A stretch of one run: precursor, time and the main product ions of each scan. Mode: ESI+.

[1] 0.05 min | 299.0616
-----
(299.0626,999)
(285.0284,948)
(268.9969,513)
(73.0474,343)
(91.0578,258)
(283.0288,140)
(89.9169,138)
(117.9308,117)
(185.8989,108)
(189.0076,107)
-----

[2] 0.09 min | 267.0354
-----
(73.0475,999)
(91.0581,971)
(267.0335,315)
(175.0753,294)
(224.0994,267)
(265.0182,259)
(252.9831,258)
(203.0710,245)
(227.0231,236)
(229.0013,220)
(221.0808,215)
(159.0804,140)
(148.8440,139)
-----

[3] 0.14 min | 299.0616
-----
(285.0286,999)
(299.0606,960)
(268.9971,337)
(73.0473,248)
(91.0580,235)
-----

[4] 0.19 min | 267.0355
-----
(73.0474,999)
(91.0579,761)
(229.0009,395)
(175.0747,282)
(265.0200,271)
(221.0802,227)
(252.9843,215)
(224.1266,194)
(203.0709,179)
(224.1055,148)
(227.0212,133)
(149.0957,115)
-----

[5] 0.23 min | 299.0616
-----
(299.0610,999)
(285.0281,714)
(268.9980,349)
(91.0576,220)
(73.0472,179)
(227.2421,79)
-----

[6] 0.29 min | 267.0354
-----
(73.0475,999)
(91.0582,765)
(175.0755,356)
(229.0018,319)
(252.9834,290)
(193.0861,247)
(221.0798,229)
(249.0761,177)
(265.0190,169)
(227.0230,149)
(135.0266,128)
(119.0874,124)
-----

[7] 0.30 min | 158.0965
-----
(125.0027,999)
(55.9351,550)
(106.9923,402)
(128.9509,365)
(158.0964,357)
(146.9614,319)
(97.0080,257)
(153.9559,206)
(135.9454,186)
(78.9977,141)
(72.9378,118)
(90.9482,117)
(125.9611,91)
(88.9689,84)
(107.9508,49)
(113.9638,46)
(89.9404,40)
(70.9585,34)
-----

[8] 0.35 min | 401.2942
-----
(74.0971,999)
(216.9186,230)
(216.9456,151)
(183.1623,89)
(303.3306,78)
(147.1854,68)
(142.0795,36)
-----

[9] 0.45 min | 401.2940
-----
(74.0970,999)
(216.9315,278)
(183.1622,116)
(147.1854,49)
(84.9566,27)
(333.0236,27)
-----

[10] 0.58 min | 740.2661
-----
(74.0971,999)
(218.0001,231)
(57.0706,105)
(218.0264,99)
(303.3319,84)
(439.5329,54)
(150.9556,53)
(255.1407,50)
(321.0121,48)
(60.9634,47)
(245.0331,46)
-----

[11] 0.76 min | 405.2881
-----
(74.0970,999)
(224.1350,117)
(185.1594,107)
(399.6603,63)
(190.9813,59)
(71.9471,52)
-----

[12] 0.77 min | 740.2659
-----
(74.0970,999)
(221.7921,186)
(57.0707,138)
(534.7848,69)
(197.9601,58)
(606.4971,57)
(469.4593,53)
(57.0039,52)
-----

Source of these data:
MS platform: Q Exactive
Run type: blank
Method: LC-MS/MS positive mode, Q Exactive
Data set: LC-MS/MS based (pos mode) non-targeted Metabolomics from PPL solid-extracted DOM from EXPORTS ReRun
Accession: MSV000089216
